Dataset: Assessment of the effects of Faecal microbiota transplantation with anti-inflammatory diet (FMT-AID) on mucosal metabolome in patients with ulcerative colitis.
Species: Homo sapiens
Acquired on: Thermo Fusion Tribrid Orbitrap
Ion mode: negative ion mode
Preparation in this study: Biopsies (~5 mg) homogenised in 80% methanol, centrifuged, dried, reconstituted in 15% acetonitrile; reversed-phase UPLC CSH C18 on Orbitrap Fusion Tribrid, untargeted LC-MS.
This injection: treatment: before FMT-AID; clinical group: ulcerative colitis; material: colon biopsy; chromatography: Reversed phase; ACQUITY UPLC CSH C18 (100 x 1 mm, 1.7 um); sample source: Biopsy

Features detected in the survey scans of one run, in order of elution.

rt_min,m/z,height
10.41,536.2996,2.2e4
10.41,701.5136,1.7e4
10.41,305.1891,1.6e4
10.41,180.0302,1.2e4
10.41,532.3411,1.1e4
10.44,331.2046,1.0e5
10.44,376.1555,5.6e4
10.44,553.2952,4.4e4
10.44,341.2336,2.1e4
10.47,267.1967,1.0e5
10.47,483.3186,6.6e4
10.47,477.3435,1.6e4
10.50,498.2627,1.1e5
10.50,639.4633,1.1e5
10.50,455.2028,6.8e4
10.50,419.1532,4.8e4
10.50,402.1504,4.7e4
10.50,449.1859,4.1e4
10.50,219.1391,3.8e4
10.50,377.1865,3.0e4
10.50,378.2417,1.6e4
10.53,655.3604,1.3e5
10.53,411.2155,6.0e4
10.53,429.1739,2.1e4
10.56,743.4133,4.1e4
10.56,477.1792,2.6e4
10.56,311.1580,2.0e4
10.56,311.1602,1.8e4
10.56,368.3170,1.5e4
10.56,516.1821,1.1e4
10.59,407.2570,1.0e5
10.59,323.1710,1.0e5
10.59,315.1967,5.7e4
10.59,337.1844,3.2e4
10.59,299.2229,2.1e4
10.59,283.2281,2.1e4
10.59,836.5456,1.4e4
10.59,410.2759,1.3e4
10.59,251.0926,1.3e4
10.59,481.3536,1.3e4
10.59,494.3254,1.3e4
10.59,572.2913,1.1e4
10.62,305.1760,9.3e4
10.62,377.2730,8.5e4
10.62,482.3029,6.6e4
10.62,355.3218,6.1e4
10.62,391.2257,5.6e4
10.62,733.5509,4.9e4
10.62,653.3446,4.2e4
10.62,789.5492,4.0e4
10.62,620.2926,3.5e4
10.62,540.3314,3.3e4
10.62,452.2867,2.8e4
10.62,365.2311,2.8e4
10.62,419.2571,2.6e4
10.62,521.3308,2.6e4
10.62,353.2157,2.5e4
10.62,321.2110,2.4e4
10.62,787.5335,2.2e4
10.62,434.2759,2.0e4
10.62,774.5298,1.6e4
10.62,771.5197,1.3e4
10.62,160.9763,1.1e4
10.62,447.2516,9.9e3
10.65,474.2627,8.8e4
10.65,360.1607,5.6e4
10.65,413.2311,5.4e4
10.65,337.1430,5.4e4
10.65,353.3062,4.9e4
10.65,285.2437,4.9e4
10.65,499.2662,3.0e4
10.65,496.2682,2.9e4
10.65,595.2892,2.7e4
10.65,484.2763,1.8e4
10.65,112.9989,1.3e4
10.65,262.9119,9.6e3
10.65,145.0869,9.0e3
10.68,509.2883,1.0e5
10.68,606.3029,6.9e4
10.68,372.3121,6.3e4
10.68,435.2881,3.5e4
10.68,513.2751,3.4e4
10.68,542.3127,3.2e4
10.68,362.2833,2.8e4
10.68,325.1952,2.0e4
10.68,503.2651,2.0e4
10.68,370.2423,1.7e4
10.68,375.2540,1.7e4
10.68,329.2699,1.4e4
10.68,112.9877,9.4e3
10.71,518.2501,4.2e4
10.71,397.2267,3.1e4
10.71,667.0630,1.8e4
10.71,453.1794,1.3e4
10.71,295.1375,1.1e4
10.71,483.2954,9.9e3
10.74,293.2124,6.6e4
10.74,532.3023,4.8e4
10.74,405.1740,3.4e4
10.74,325.1737,2.1e4
10.74,405.1593,1.3e4
10.74,402.3015,1.2e4
10.74,194.0458,1.0e4
10.77,568.2659,1.1e5
10.77,594.3960,8.0e4
10.77,374.1322,7.2e4
10.77,243.1967,7.2e4
10.77,511.3109,3.7e4
10.77,337.2057,3.6e4
10.77,341.2069,3.3e4
10.77,644.4110,2.5e4
10.77,130.9289,2.4e4
10.77,592.2659,2.3e4
10.77,333.1840,2.2e4
10.77,526.2844,2.2e4
10.77,187.9418,2.1e4
10.77,351.2541,1.5e4
10.77,492.1821,1.4e4
10.77,232.9319,1.4e4
10.77,325.2382,1.4e4
10.77,353.1640,1.3e4
10.77,375.1850,1.2e4
10.77,133.0141,1.2e4
10.77,103.0035,1.2e4
10.80,231.9317,1.2e5
10.80,110.9756,1.2e5
10.80,275.1689,1.1e5
10.80,309.1746,1.1e5
10.80,114.9339,1.0e5
10.80,317.2123,8.6e4
10.80,442.1665,8.4e4
10.80,437.3039,8.3e4
10.80,341.1959,7.8e4
10.80,102.9318,7.2e4
10.80,353.2005,6.9e4
10.80,284.2233,6.8e4
10.80,117.9189,6.7e4
10.80,133.9234,5.6e4
10.80,118.9267,5.3e4
10.80,421.2268,4.8e4
10.80,403.1637,3.8e4
10.80,134.8945,3.4e4
10.80,400.1560,2.9e4
10.80,384.1611,2.8e4
10.80,130.9466,2.4e4
10.80,376.1294,2.3e4
10.80,249.1531,2.2e4
10.80,379.2689,2.1e4
10.80,418.3095,1.8e4
10.80,525.3267,1.8e4
10.80,363.2543,1.7e4
10.80,359.1902,1.6e4
10.80,636.2532,1.5e4
10.80,165.0192,1.5e4
10.80,370.1822,1.4e4
10.80,600.2037,1.4e4
10.80,142.9289,1.4e4
10.80,191.0197,1.3e4
10.80,381.2318,1.3e4
10.80,134.9217,1.1e4
10.80,109.0293,9.7e3
10.83,313.2385,5.2e4
10.83,301.2386,3.5e4
10.83,131.9472,3.1e4
10.83,353.2159,2.8e4
10.83,100.9223,1.7e4
10.83,115.9069,1.6e4
10.86,612.3310,1.0e5
10.86,438.2628,5.7e4
10.86,299.2230,5.1e4
10.86,509.3961,4.6e4
10.86,383.2360,4.2e4
10.86,415.2467,3.7e4
10.86,473.2827,2.7e4
10.86,311.1603,2.2e4
10.86,311.1584,2.1e4
10.86,367.2314,1.6e4
10.86,335.2359,1.6e4
10.86,383.3532,1.4e4
10.86,496.3409,1.2e4
10.86,512.3142,1.1e4
10.89,632.3184,9.3e4
10.89,333.2565,8.6e4
10.89,711.4232,7.9e4
10.89,333.2204,6.1e4
10.89,396.2781,3.8e4
10.89,554.3021,3.3e4
10.89,467.3144,2.9e4
10.89,367.2468,2.6e4
10.89,535.3102,2.5e4
10.89,440.2236,2.1e4
10.89,656.3189,2.1e4
10.89,335.2174,1.8e4
10.89,650.2772,1.7e4
10.89,327.1641,1.1e4
10.92,489.2860,5.0e4
10.92,519.2520,3.2e4
10.92,458.2679,1.7e4
10.92,319.1915,1.5e4
10.92,294.1790,1.4e4
10.92,394.3328,1.3e4
10.92,138.0195,1.1e4
10.94,544.2659,8.6e4
10.94,173.5382,6.5e4
10.94,727.4182,3.9e4
10.94,576.2039,1.8e4
10.94,457.2263,1.3e4
10.94,439.2470,9.0e3
10.97,554.3829,2.7e4
10.97,621.3063,1.3e4
10.97,168.0302,1.2e4
10.97,169.0869,8.2e3
11.00,572.4819,1.2e5
11.00,464.2784,1.2e5
11.00,552.3308,9.7e4
11.00,599.5006,4.9e4
11.00,760.5590,4.2e4
11.00,544.4504,4.0e4
11.00,365.2698,3.5e4
11.00,640.4255,2.9e4
11.00,745.5504,2.8e4
11.00,409.2361,2.1e4
11.00,334.2598,2.1e4
11.00,774.5295,1.8e4
11.00,571.4695,1.7e4
11.00,162.9823,1.3e4
11.00,557.2888,1.2e4
11.00,835.5358,1.2e4
11.00,145.0869,1.1e4
11.03,434.2679,1.2e5
11.03,614.3466,9.8e4
11.03,668.4568,9.5e4
11.03,522.2838,8.6e4
11.03,490.3303,6.2e4
11.03,391.2885,3.3e4
11.03,735.2509,2.4e4
11.03,906.6174,2.0e4
11.03,157.0117,1.5e4
11.03,339.2539,1.5e4
11.03,559.4732,1.4e4
11.03,433.2364,1.4e4
11.03,299.1601,1.4e4
11.03,227.1290,1.1e4
11.03,836.5449,1.0e4
11.03,211.0612,8.8e3
11.06,554.4791,1.2e5
11.06,457.3174,9.9e3
11.06,276.1607,8.8e3
11.09,626.2768,6.9e4
11.09,581.2553,5.8e4
11.09,257.2124,4.0e4
11.09,612.2616,3.3e4
11.09,557.3209,3.2e4
11.09,540.3624,3.1e4
11.09,539.3363,2.6e4
11.09,806.5020,2.5e4
11.09,670.2891,2.4e4
11.09,325.2384,2.2e4
11.09,676.3063,2.2e4
11.09,820.5187,2.1e4
11.09,349.2750,2.0e4
11.09,513.3037,1.5e4
11.09,325.2749,1.3e4
11.09,834.5318,1.3e4
11.09,283.2645,9.8e3
11.09,72.9929,8.7e3
11.12,480.3098,1.0e5
11.12,590.3466,9.7e4
11.12,422.2680,6.6e4
11.12,135.0822,2.3e4
11.12,452.1776,1.8e4
11.15,947.6122,1.2e5
11.15,452.2596,7.0e4
11.15,452.2963,6.3e4
11.15,902.5906,6.2e4
11.15,468.1825,5.2e4
11.15,173.5378,5.0e4
11.15,452.3026,2.5e4
11.15,540.1882,1.9e4
11.15,159.0298,8.3e3
11.18,512.2996,6.0e4
11.18,513.3224,5.5e4
11.18,552.2038,4.9e4
11.18,368.2808,3.3e4
11.18,113.0692,1.9e4
11.18,182.0458,1.8e4
11.18,640.3470,1.4e4
11.18,313.2751,1.2e4
11.18,178.9773,1.1e4
11.21,653.4062,4.2e4
11.21,303.2003,2.3e4
11.21,429.1799,2.2e4
11.21,450.2712,1.8e4
11.21,194.0459,9.8e3
11.24,451.2831,1.2e5
11.24,173.5392,6.0e4
11.24,299.2018,4.6e4
11.24,691.3987,3.8e4
11.24,321.2437,3.7e4
11.24,355.2643,3.3e4
11.24,523.3035,2.3e4
11.24,100.9348,2.1e4
11.24,440.2233,2.1e4
11.24,602.4542,1.9e4
11.24,327.1640,1.4e4
11.24,771.5191,1.2e4
11.24,780.5221,1.1e4
11.24,109.0293,8.9e3
11.24,116.9421,8.6e3
11.24,281.1430,8.2e3
11.24,210.0408,7.4e3
11.27,493.2935,1.1e5
11.27,433.2725,7.2e4
11.27,467.2779,5.5e4
11.27,423.2519,4.9e4
11.27,319.2279,4.1e4
11.27,598.3364,3.0e4
11.27,453.2624,2.5e4
11.27,566.3200,2.3e4
11.27,325.1728,2.0e4
11.27,436.2919,9.3e3
11.27,563.3354,8.5e3
11.30,556.3179,5.2e4
11.30,342.2650,4.7e4
11.30,448.2834,2.4e4
11.30,506.3256,2.3e4
11.30,652.2924,2.3e4
11.30,558.3145,1.5e4
11.30,447.2515,1.0e4
11.30,135.0297,9.9e3
11.33,731.4050,4.1e4
11.33,437.3271,3.3e4
11.33,119.5731,2.6e4
11.33,999.6436,2.0e4
11.33,300.0345,1.6e4
11.33,653.3018,1.6e4
11.33,474.2864,8.8e3
11.33,254.0130,8.4e3
11.36,693.4124,1.2e5
11.36,578.2195,5.0e4
11.36,361.2153,4.8e4
11.36,957.5968,3.1e4
11.36,452.2866,2.0e4
11.36,478.3309,1.5e4
11.36,321.2202,1.3e4
11.36,375.1852,8.7e3
11.39,431.1897,1.0e5
11.39,608.2523,3.9e4
11.39,614.2689,3.4e4
11.39,478.3108,2.6e4
11.39,375.2907,1.4e4
11.39,165.0192,1.1e4
11.39,256.2365,7.8e3
11.42,381.2318,1.5e4
11.42,461.2218,1.4e4
11.42,441.2528,1.1e4
11.45,572.4818,1.1e5
11.45,344.2807,4.0e4
11.45,334.2520,3.1e4
11.45,434.3043,2.1e4
11.45,719.5353,1.8e4
11.45,479.1945,1.5e4
11.45,745.5504,9.9e3
11.48,436.2997,8.1e4
11.48,668.4568,8.1e4
11.48,436.3814,5.5e4
11.48,599.5008,5.1e4
11.48,436.2559,2.0e4
11.48,748.4601,2.0e4
11.48,414.1361,1.6e4
11.48,640.4257,1.4e4
11.48,886.5551,1.0e4
11.51,873.5750,1.2e5
11.51,536.2087,1.1e5
11.51,566.2414,6.9e4
11.51,325.2171,6.1e4
11.51,572.2584,4.8e4
11.51,486.2990,4.8e4
11.51,401.1427,4.5e4
11.51,327.1270,4.4e4
11.51,109.0705,2.4e4
11.51,762.4753,2.3e4
11.51,400.3431,1.6e4
11.51,327.2906,1.4e4
11.51,227.2017,1.3e4
11.51,494.2419,1.3e4
11.51,109.0717,1.2e4
11.51,368.2810,1.2e4
11.51,136.8915,1.2e4
11.51,447.2967,1.1e4
11.51,584.2146,1.1e4
11.51,178.9773,9.4e3
11.54,468.3095,1.2e5
11.54,409.2726,7.5e4
11.54,90.9940,3.2e4
11.54,436.3066,2.7e4
11.54,634.2290,2.1e4
11.54,100.9222,2.0e4
11.54,325.1203,1.6e4
11.54,431.1760,1.5e4
